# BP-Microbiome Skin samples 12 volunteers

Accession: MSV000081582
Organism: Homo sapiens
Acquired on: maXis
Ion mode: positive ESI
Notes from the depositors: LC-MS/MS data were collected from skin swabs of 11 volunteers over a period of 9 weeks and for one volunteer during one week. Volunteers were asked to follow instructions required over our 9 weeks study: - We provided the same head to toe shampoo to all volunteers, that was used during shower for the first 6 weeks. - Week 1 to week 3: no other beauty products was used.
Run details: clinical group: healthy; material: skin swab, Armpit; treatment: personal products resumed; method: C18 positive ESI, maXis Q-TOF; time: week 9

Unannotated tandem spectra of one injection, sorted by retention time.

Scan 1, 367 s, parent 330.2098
> '88.9003','999'
> '109.0986','438'
> '121.0975','794'
> '147.1174','260'
> '149.0632','616'
> '153.0939','602'
> '165.0616','82'
> '212.8313','684'
> '265.2146','780'
> '271.1492','561'
> '275.2333','684'
> '277.1627','684'
> '277.2090','712'
> '286.1905','452'
> '286.9881','616'
> '291.1927','616'
> '313.1669','561'
> '328.2856','534'

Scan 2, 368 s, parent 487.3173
> '95.0837','309'
> '140.0622','273'
> '162.0242','237'
> '163.1440','291'
> '173.0922','211'
> '225.1472','336'
> '229.0506','229'
> '291.2776','461'
> '337.2095','305'
> '354.2442','282'
> '357.1949','255'
> '365.0636','278'
> '385.2531','287'
> '385.2960','251'
> '443.1614','246'
> '484.8586','264'
> '485.2920','246'
> '487.3144','999'

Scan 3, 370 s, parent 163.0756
> '84.9601','366'
> '97.9970','343'
> '105.0348','526'
> '125.9247','305'
> '125.9827','328'
> '143.9973','412'
> '147.1006','305'
> '163.0770','999'

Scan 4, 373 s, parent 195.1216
> '107.0712','861'
> '131.0234','568'
> '135.0427','999'
> '136.0750','775'
> '167.0726','740'
> '177.0693','603'

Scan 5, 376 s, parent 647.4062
> '158.9013','484'
> '189.0283','579'
> '207.2453','389'
> '224.1136','404'
> '229.2254','357'
> '297.2249','523'
> '339.1949','412'
> '357.2065','420'
> '365.1332','912'
> '365.2159','476'
> '435.2920','380'
> '451.0515','420'
> '454.8465','396'
> '487.1554','373'
> '501.3281','476'
> '511.2400','444'
> '621.9012','365'
> '647.4114','999'

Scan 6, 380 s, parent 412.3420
> '120.9423','352'
> '121.0276','512'
> '159.1218','464'
> '181.1236','288'
> '195.1388','288'
> '202.1853','536'
> '250.9474','296'
> '285.1793','480'
> '313.1389','368'
> '337.2753','400'
> '346.8785','392'
> '353.2609','440'
> '371.1714','999'
> '371.3079','264'
> '373.2026','536'
> '378.2658','288'
> '396.9961','488'
> '412.3408','839'

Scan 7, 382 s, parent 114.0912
> '112.0165','281'
> '114.0924','999'

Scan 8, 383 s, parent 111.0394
> '84.5903','52'
> '90.5933','165'
> '97.5331','556'
> '99.5307','999'
> '107.0136','148'
> '107.0280','156'

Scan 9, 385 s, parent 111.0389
> '87.0025','448'
> '88.0198','496'
> '88.0384','104'
> '97.0273','999'
> '99.0092','488'
> '100.0305','488'
> '106.0370','631'

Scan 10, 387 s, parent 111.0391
> '79.0156','652'
> '88.0272','999'
> '93.0335','860'
> '96.9999','708'
> '97.0273','694'
> '99.0132','666'

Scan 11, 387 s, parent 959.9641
> '227.2042','420'
> '244.0859','380'
> '270.9432','393'
> '304.1949','306'
> '315.1967','360'
> '343.2193','373'
> '369.1316','333'
> '393.2266','286'
> '404.7974','320'
> '467.1039','313'
> '481.1104','293'
> '507.1237','406'
> '527.1426','300'
> '547.3696','286'
> '602.7369','293'
> '651.4175','300'
> '945.5421','300'
> '959.9609','999'

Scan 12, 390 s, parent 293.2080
> '85.0994','275'
> '123.0237','500'
> '138.0860','469'
> '149.0042','153'
> '165.1281','520'
> '179.1440','143'
> '179.1865','143'
> '191.1083','611'
> '197.0596','459'
> '236.0502','428'
> '247.0327','61'
> '257.1367','387'
> '275.1551','999'
> '276.1511','296'
> '277.2152','540'

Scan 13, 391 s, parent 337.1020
> '107.0815','811'
> '115.1095','999'
> '147.1199','941'
> '171.1189','796'
> '187.1470','666'
> '201.0704','883'
> '221.1178','825'
> '275.1510','666'
> '276.2006','840'
> '293.0004','796'
> '314.1423','825'
> '316.1397','695'
> '319.1867','637'
> '320.2922','840'
> '321.2376','680'
> '321.2642','623'
> '323.2161','652'
> '335.1649','811'

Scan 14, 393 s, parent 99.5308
> '88.0234','378'
> '90.5234','230'
> '97.0279','999'
> '99.5327','800'

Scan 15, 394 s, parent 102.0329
> '74.9639','549'
> '79.0173','317'
> '88.0223','999'

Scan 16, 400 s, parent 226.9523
> '80.9517','140'
> '90.9748','999'
> '139.1092','230'
> '143.1064','335'
> '149.9058','77'
> '153.1235','189'
> '158.9674','524'
> '161.9706','356'
> '162.9715','363'
> '191.1825','342'
> '209.1498','63'
> '210.1226','356'

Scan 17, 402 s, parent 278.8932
> '81.0716','372'
> '119.0847','386'
> '133.0129','41'
> '139.0337','338'
> '149.0292','689'
> '150.0276','379'
> '163.0451','303'
> '163.1086','248'
> '167.0290','999'
> '183.8143','372'
> '206.1221','517'
> '219.8987','365'
> '233.1364','317'
> '233.2335','427'
> '243.0311','269'
> '259.2051','289'
> '261.1803','117'
> '277.2291','310'

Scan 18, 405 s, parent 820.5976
> '89.0598','151'
> '99.0883','142'
> '113.1282','174'
> '117.0908','148'
> '133.0839','430'
> '175.0936','148'
> '177.1355','174'
> '221.1326','142'
> '366.8627','142'
> '517.2128','154'
> '518.2169','142'
> '547.2023','142'
> '596.9336','139'
> '623.3715','209'
> '758.2439','160'
> '770.5330','148'
> '777.4793','174'
> '820.5986','999'

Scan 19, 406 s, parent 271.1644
> '80.9446','205'
> '95.0829','348'
> '135.1145','308'
> '169.0623','188'
> '211.9856','291'
> '225.2207','297'
> '227.1414','171'
> '237.1634','297'
> '237.2246','205'
> '253.1505','217'
> '253.1884','108'
> '253.2106','337'
> '254.1003','268'
> '254.2143','234'
> '254.2556','274'
> '265.9050','166'
> '271.1632','999'

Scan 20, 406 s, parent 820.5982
> '132.9901','460'
> '133.0919','805'
> '169.1993','474'
> '177.1175','481'
> '223.1712','338'
> '257.2439','338'
> '258.2428','402'
> '289.2155','453'
> '301.1654','323'
> '360.0338','431'
> '379.7717','402'
> '405.2898','338'
> '501.2481','467'
> '707.3450','367'
> '759.5257','388'
> '761.5103','338'
> '803.5654','769'
> '820.5948','999'

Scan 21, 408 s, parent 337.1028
> '151.0959','495'
> '218.9240','693'
> '228.9003','54'
> '232.8876','54'
> '268.1983','468'
> '271.1658','459'
> '273.2386','351'
> '273.9620','54'
> '276.9743','513'
> '278.8932','540'
> '280.8819','306'
> '323.2555','477'
> '337.1016','999'

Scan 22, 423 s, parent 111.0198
> '79.0173','702'
> '99.0154','999'

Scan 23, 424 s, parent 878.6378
> '115.0775','429'
> '133.0862','464'
> '157.0847','317'
> '177.1222','457'
> '237.1816','352'
> '255.1341','394'
> '343.2138','345'
> '354.7458','310'
> '391.9582','267'
> '401.9268','331'
> '423.2531','345'
> '504.0332','295'
> '596.0206','359'
> '662.9958','317'
> '755.3835','274'
> '861.6056','295'
> '875.6519','359'
> '878.6383','999'

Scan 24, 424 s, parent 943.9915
> '120.9861','223'
> '140.0670','259'
> '285.1794','228'
> '457.1853','213'
> '499.3536','254'
> '506.7594','238'
> '553.7551','279'
> '564.3683','228'
> '577.1625','213'
> '639.1920','243'
> '641.0731','238'
> '645.2373','213'
> '655.2080','259'
> '677.3278','320'
> '809.2704','284'
> '859.0138','264'
> '890.5386','294'
> '943.9858','999'

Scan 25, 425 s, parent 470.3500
> '89.0617','852'
> '113.0626','691'
> '133.0817','588'
> '150.1323','881'
> '252.1140','779'
> '276.7361','999'
> '297.2076','705'
> '313.2094','661'
> '316.1892','676'
> '357.2777','588'
> '362.2094','705'
> '362.7090','852'
> '370.7375','764'
> '391.3367','735'
> '452.3568','764'
> '461.8389','925'
> '462.3246','749'
> '462.8389','925'

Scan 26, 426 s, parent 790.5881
> '89.0599','180'
> '131.0713','199'
> '133.0908','142'
> '139.1486','114'
> '171.1182','105'
> '221.1386','105'
> '265.1696','94'
> '268.0845','114'
> '279.1722','103'
> '353.2948','126'
> '386.2530','131'
> '462.2533','103'
> '530.3380','107'
> '547.3605','107'
> '549.3761','105'
> '774.5521','112'
> '788.5679','131'
> '790.5848','999'

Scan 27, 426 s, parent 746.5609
> '89.0619','224'
> '118.9763','146'
> '133.0873','375'
> '138.9212','127'
> '144.0928','117'
> '177.1101','244'
> '184.0705','149'
> '221.1378','132'
> '227.2420','195'
> '286.1816','127'
> '450.2497','161'
> '485.3582','134'
> '506.3524','166'
> '624.4420','134'
> '678.4771','141'
> '729.5358','236'
> '730.5386','173'
> '746.5599','999'

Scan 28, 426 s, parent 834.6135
> '116.0756','214'
> '117.0906','239'
> '133.0832','382'
> '155.0904','285'
> '175.0943','207'
> '177.1012','232'
> '236.1083','232'
> '275.1940','200'
> '285.1744','203'
> '317.2082','307'
> '321.1859','193'
> '331.2316','218'
> '349.2115','207'
> '421.3006','228'
> '569.4898','246'
> '765.5638','189'
> '831.4702','196'
> '834.6148','999'

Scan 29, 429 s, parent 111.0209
> '96.9646','762'
> '97.1291','276'
> '98.0127','828'
> '100.0265','999'

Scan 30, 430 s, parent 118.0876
> '117.6507','20'
> '117.9722','171'
> '118.0868','999'

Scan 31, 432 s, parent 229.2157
> '75.0466','647'
> '94.0718','366'
> '97.1017','844'
> '103.0763','957'
> '111.1074','999'
> '114.1326','535'
> '131.1080','760'
> '134.9712','872'
> '145.1230','549'
> '185.1617','901'
> '193.2026','464'
> '209.1872','478'

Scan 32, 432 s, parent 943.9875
> '147.0741','331'
> '253.2041','267'
> '272.8477','261'
> '278.8168','274'
> '307.2606','363'
> '331.2242','420'
> '370.7604','299'
> '486.2693','274'
> '489.2459','369'
> '490.7465','261'
> '503.2124','280'
> '661.3998','255'
> '743.4603','414'
> '793.2727','255'
> '806.4058','299'
> '910.4146','280'
> '939.6586','242'
> '943.9833','999'

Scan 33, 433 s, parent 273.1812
> '119.1432','335'
> '123.1207','386'
> '139.0758','379'
> '150.1078','354'
> '203.8763','259'
> '211.1294','373'
> '219.1327','190'
> '247.2294','341'
> '249.2339','266'
> '255.2324','202'
> '271.2834','373'
> '273.1822','999'

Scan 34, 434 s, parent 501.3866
> '114.9239','229'
> '149.1497','216'
> '272.7391','225'
> '273.1832','999'
> '274.1810','325'
> '275.1805','191'
> '308.3101','266'
> '339.7219','221'
> '343.2227','208'
> '366.2686','200'
> '382.2933','221'
> '385.1906','283'
> '471.1638','208'
> '485.3094','191'
> '498.3586','258'
> '498.4208','283'
> '499.3751','450'
> '501.3795','258'

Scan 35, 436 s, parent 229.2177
> '93.0719','999'
> '107.0837','603'
> '116.9489','840'
> '117.9551','539'
> '146.1427','476'
> '159.1370','745'
> '167.8728','254'
> '168.2130','365'
> '184.9022','587'
> '194.1766','872'
> '197.9118','634'

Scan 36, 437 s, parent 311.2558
> '82.1095','245'
> '121.0999','259'
> '151.1450','218'
> '209.1184','204'
> '247.8710','177'
> '261.2577','164'
> '295.1961','209'
> '300.1555','291'
> '309.1488','200'
> '311.2594','999'

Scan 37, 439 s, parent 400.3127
> '131.0691','444'
> '180.9205','461'
> '226.9527','256'
> '239.0192','367'
> '246.8642','547'
> '258.2045','342'
> '260.9364','478'
> '262.9214','307'
> '293.9507','265'
> '308.1953','410'
> '344.2146','359'
> '353.2276','384'
> '381.3228','342'
> '382.2511','495'
> '400.3185','999'

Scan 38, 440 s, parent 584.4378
> '169.0546','586'
> '185.0239','448'
> '208.1020','413'
> '225.1147','577'
> '253.1853','422'
> '307.1493','388'
> '330.2484','431'
> '357.3231','353'
> '374.0714','637'
> '469.3841','525'
> '517.1000','353'
> '535.2571','362'
> '538.0201','551'
> '543.1088','603'
> '567.4235','353'
> '578.9073','500'
> '579.4078','362'
> '584.4354','999'

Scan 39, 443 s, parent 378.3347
> '116.0156','42'
> '118.0976','260'
> '151.1180','457'
> '232.8998','42'
> '240.2007','443'
> '251.0830','415'
> '267.1642','338'
> '277.1365','317'
> '309.2076','310'
> '311.1688','225'
> '311.2039','211'
> '329.8185','42'
> '343.1863','253'
> '359.2194','331'
> '360.2487','471'
> '375.7148','162'
> '378.3401','999'

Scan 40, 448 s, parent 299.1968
> '147.1030','119'
> '173.9931','92'
> '176.9821','146'
> '184.8858','87'
> '200.9436','15'
> '216.8465','78'
> '238.2175','102'
> '252.1992','134'
> '252.2402','124'
> '253.2104','136'
> '256.2499','107'
> '271.2247','70'
> '272.2274','126'
> '273.1432','87'
> '283.2770','126'
> '299.1944','999'

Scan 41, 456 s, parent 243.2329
> '97.0684','592'
> '101.0591','710'
> '103.0754','683'
> '145.1230','605'
> '147.1151','683'
> '163.0324','605'
> '187.1661','828'
> '206.2020','394'
> '225.1772','999'
> '238.9176','434'
> '243.2354','579'

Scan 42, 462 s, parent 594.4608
> '123.0524','244'
> '141.0923','233'
> '145.1215','218'
> '215.1287','360'
> '231.1163','180'
> '259.1539','244'
> '313.2200','222'
> '323.1519','184'
> '325.2120','999'
> '326.2184','259'
> '340.1694','207'
> '341.1711','207'
> '391.2227','319'
> '420.7499','225'
> '427.3487','214'
> '510.4401','252'
> '515.3932','849'
> '577.4253','192'

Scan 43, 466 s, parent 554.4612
> '109.0988','739'
> '110.1061','985'
> '133.0843','876'
> '151.0741','794'
> '193.1668','575'
> '217.1893','944'
> '232.1269','725'
> '244.9066','767'
> '272.2341','589'
> '287.1636','999'
> '315.2957','684'
> '341.2006','849'
> '348.2204','808'
> '374.3174','643'
> '420.3546','589'
> '536.9969','958'
> '537.4357','575'
> '538.4393','643'

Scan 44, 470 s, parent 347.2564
> '123.0436','318'
> '213.1709','313'
> '261.2190','379'
> '265.1404','203'
> '269.7797','247'
> '306.1849','121'
> '311.2950','736'
> '312.2638','220'
> '322.1593','346'
> '331.2109','165'
> '342.0860','291'
> '345.2036','165'
> '347.2591','999'

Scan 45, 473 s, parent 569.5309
> '99.1181','156'
> '117.0737','227'
> '151.0791','199'
> '163.0377','207'
> '187.1146','148'
> '289.1007','133'
> '301.2070','150'
> '304.1918','213'
> '313.2059','210'
> '331.2122','148'
> '401.1426','159'
> '405.2860','162'
> '464.1147','153'
> '552.4292','236'
> '554.5419','255'
> '567.3555','167'
> '567.3907','179'
> '569.5324','999'

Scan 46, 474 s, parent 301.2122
> '82.9438','137'
> '113.0585','120'
> '131.0827','115'
> '135.1237','79'
> '140.9837','172'
> '161.8923','60'
> '171.1182','112'
> '180.1779','156'
> '229.1592','131'
> '233.1487','123'
> '240.2501','159'
> '245.0746','110'
> '258.2460','131'
> '277.2822','172'
> '282.2564','126'
> '301.2131','999'

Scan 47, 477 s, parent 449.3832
> '89.0580','375'
> '90.9741','404'
> '133.0837','668'
> '173.0138','287'
> '177.1143','309'
> '239.1460','999'
> '283.2188','632'
> '299.2914','294'
> '311.2317','279'
> '332.2415','338'
> '377.2072','338'
> '378.7725','301'
> '405.3695','367'
> '413.3289','323'
> '416.3371','367'
> '447.2887','382'
> '447.3478','411'
> '449.3895','933'

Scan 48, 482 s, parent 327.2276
> '81.0680','274'
> '83.0851','296'
> '101.9102','296'
> '128.1361','247'
> '132.9832','291'
> '171.1832','220'
> '178.9977','241'
> '183.1466','274'
> '222.1418','241'
> '225.2220','203'
> '229.2073','269'
> '241.9353','280'
> '245.2271','236'
> '261.9037','230'
> '285.2768','225'
> '293.2149','258'
> '299.2556','428'
> '327.2303','999'

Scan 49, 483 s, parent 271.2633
> '97.0685','557'
> '101.0606','801'
> '111.1306','627'
> '137.1323','604'
> '153.1360','999'
> '184.8887','360'
> '191.1799','697'
> '200.9071','592'
> '201.1890','511'
> '205.0932','476'
> '209.1874','476'
> '226.9408','418'
> '227.1295','500'
> '235.2417','616'
> '237.1053','407'
> '255.2292','627'
> '269.2479','500'

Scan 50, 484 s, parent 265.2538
> '135.1214','416'
> '151.1474','230'
> '165.1129','310'
> '247.2330','398'
> '248.2499','345'
> '253.9704','53'
> '263.0666','248'
> '265.2524','999'

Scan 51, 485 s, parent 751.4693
> '118.1171','100'
> '171.0533','83'
> '198.0379','93'
> '231.1952','85'
> '244.9442','110'
> '268.1434','83'
> '276.1713','83'
> '305.1669','93'
> '326.0426','116'
> '327.7714','100'
> '381.2921','81'
> '393.3296','105'
> '489.1191','88'
> '623.3850','86'
> '649.4057','108'
> '698.3862','86'
> '731.1813','83'
> '751.4660','999'

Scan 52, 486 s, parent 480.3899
> '95.0849','490'
> '111.0154','579'
> '133.0842','999'
> '173.1344','539'
> '176.1476','529'
> '189.1706','490'
> '209.9789','559'
> '211.2396','689'
> '239.1593','639'
> '240.2102','549'
> '276.2010','529'
> '349.7433','490'
> '375.2645','569'
> '400.2791','529'
> '435.3723','539'
> '449.1709','679'
> '463.3913','589'
> '480.3895','839'

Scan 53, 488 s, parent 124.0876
> '100.0305','205'
> '124.0880','999'

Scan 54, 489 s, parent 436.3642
> '149.0598','455'
> '150.0640','430'
> '191.1824','349'
> '195.1198','366'
> '207.0277','471'
> '223.1116','341'
> '239.1695','585'
> '253.2148','796'
> '285.2598','349'
> '307.2604','349'
> '313.0368','422'
> '391.3377','999'
> '392.3399','503'
> '401.3768','390'
> '403.3147','430'
> '419.2992','430'
> '421.3770','414'
> '436.3602','544'

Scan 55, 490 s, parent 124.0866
> '92.9548','30'
> '124.0870','999'

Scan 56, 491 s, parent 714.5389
> '175.1488','243'
> '198.1775','287'
> '199.0291','204'
> '205.1073','278'
> '266.8717','230'
> '315.1579','213'
> '333.2932','213'
> '341.1747','269'
> '384.3330','226'
> '393.1871','300'
> '553.4230','235'
> '559.1384','213'
> '561.2792','256'
> '589.1298','204'
> '645.4948','217'
> '712.4260','226'
> '712.9864','239'
> '714.5365','999'

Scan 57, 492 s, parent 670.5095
> '133.0914','146'
> '138.0977','164'
> '145.1207','436'
> '147.1272','192'
> '173.1264','149'
> '177.1118','149'
> '215.1346','169'
> '294.9058','146'
> '299.1713','144'
> '311.2951','135'
> '343.3263','146'
> '545.3672','152'
> '564.9590','149'
> '589.9121','138'
> '645.9751','146'
> '647.4765','144'
> '656.4963','141'
> '670.5162','999'

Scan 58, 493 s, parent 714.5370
> '109.0676','572'
> '118.0587','500'
> '142.1664','500'
> '148.0280','418'
> '155.0954','645'
> '206.1051','436'
> '248.0869','454'
> '286.8470','527'
> '310.2157','436'
> '329.2628','590'
> '391.2150','554'
> '452.2218','400'
> '489.3694','409'
> '551.0782','463'
> '706.4517','590'
> '710.6055','409'
> '712.5038','400'
> '714.5421','999'

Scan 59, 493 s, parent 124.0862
> '82.0285','403'
> '124.0850','999'

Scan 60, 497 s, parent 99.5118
> '97.2409','999'

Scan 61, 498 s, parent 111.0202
> '88.0254','814'
> '97.0097','666'
> '99.9709','629'
> '107.0107','715'
> '109.0199','999'
> '111.0237','592'

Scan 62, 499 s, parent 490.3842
> '88.9773','333'
> '115.1112','999'
> '117.0877','333'
> '133.0818','351'
> '173.1496','370'
> '193.1447','475'
> '233.1820','389'
> '269.7177','407'
> '292.2184','358'
> '313.1989','376'
> '323.1770','407'
> '327.7639','389'
> '356.9135','382'
> '377.3426','339'
> '442.7769','462'
> '446.8185','382'
> '447.2850','358'
> '484.3602','351'

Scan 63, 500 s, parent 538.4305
> '79.9301','208'
> '139.1486','164'
> '140.0670','183'
> '200.8591','176'
> '230.1503','189'
> '239.1482','154'
> '262.9020','176'
> '273.1434','164'
> '285.2298','199'
> '299.2959','164'
> '344.3473','180'
> '349.8173','259'
> '354.3194','164'
> '425.3252','208'
> '446.1968','183'
> '493.4048','300'
> '519.4169','195'
> '538.4329','999'

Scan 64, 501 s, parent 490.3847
> '101.0991','584'
> '115.1108','999'
> '164.1079','474'
> '173.1290','429'
> '185.1293','400'
> '192.1541','451'
> '216.9198','414'
> '226.9467','740'
> '231.1919','422'
> '239.1513','400'
> '257.2374','400'
> '259.1540','407'
> '259.1796','451'
> '284.8204','511'
> '289.2491','414'
> '301.7176','451'
> '359.2495','414'
> '481.8594','451'

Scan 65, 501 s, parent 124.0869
> '123.0921','223'
> '124.0889','999'
> '124.2683','55'

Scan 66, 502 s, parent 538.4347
> '135.0267','537'
> '135.1006','558'
> '136.0705','655'
> '163.1188','720'
> '178.1212','548'
> '199.1050','644'
> '205.1075','569'
> '223.1564','601'
> '283.1756','763'
> '311.1829','999'
> '313.9523','516'
> '320.8833','569'
> '337.9258','666'
> '403.0598','612'
> '494.4176','816'
> '495.3861','634'
> '521.2626','666'
> '538.4317','881'

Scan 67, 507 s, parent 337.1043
> '82.8841','295'
> '98.0600','186'
> '151.0973','322'
> '196.0925','202'
> '200.9577','235'
> '242.8514','126'
> '270.9792','235'
> '308.9739','33'
> '319.2862','289'
> '320.1891','33'
> '335.1613','257'
> '335.2668','202'
> '337.1058','999'

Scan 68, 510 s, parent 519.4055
> '115.1106','636'
> '117.0895','333'
> '154.1018','316'
> '173.1551','999'
> '173.1918','290'
> '204.1520','295'
> '217.1161','354'
> '232.1833','303'
> '246.2431','312'
> '256.9666','295'
> '269.7195','320'
> '272.7001','303'
> '298.7402','461'
> '299.2412','324'
> '347.2731','295'
> '405.7101','341'
> '510.9076','371'
> '513.3666','406'

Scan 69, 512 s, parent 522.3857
> '97.0979','450'
> '105.9348','443'
> '115.1103','999'
> '117.0900','754'
> '118.0976','450'
> '122.8828','404'
> '173.1576','741'
> '174.1559','377'
> '175.1364','397'
> '191.1690','384'
> '214.1570','410'
> '232.2027','404'
> '243.1743','959'
> '289.2358','476'
> '310.2404','615'
> '347.0197','397'
> '381.3305','542'
> '513.3702','701'

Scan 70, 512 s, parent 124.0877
> '84.5448','24'
> '124.0869','999'

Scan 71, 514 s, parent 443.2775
> '80.9518','191'
> '119.0892','154'
> '175.0333','127'
> '190.0958','154'
> '215.1785','168'
> '222.9427','178'
> '239.9052','148'
> '251.1745','148'
> '278.9034','154'
> '306.9126','124'
> '310.8325','131'
> '368.2236','218'
> '409.2697','127'
> '427.3491','151'
> '441.3009','168'
> '441.3812','339'
> '441.4105','124'
> '443.2825','999'

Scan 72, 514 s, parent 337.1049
> '89.0561','404'
> '107.9660','397'
> '136.8625','519'
> '151.0962','999'
> '187.1962','450'
> '192.0688','465'
> '269.8779','343'
> '321.3145','397'
> '335.1871','366'
> '337.1044','976'

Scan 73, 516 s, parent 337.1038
> '89.0597','234'
> '162.9029','208'
> '163.9168','199'
> '190.9038','173'
> '198.9954','173'
> '200.8589','199'
> '203.0710','298'
> '218.9180','251'
> '244.8441','225'
> '252.8783','164'
> '267.0963','238'
> '289.9661','173'
> '293.2759','169'
> '303.3008','151'
> '319.2754','394'
> '319.3109','242'
> '335.1825','255'
> '337.1052','999'

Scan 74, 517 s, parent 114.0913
> '105.9592','245'
> '114.0893','999'
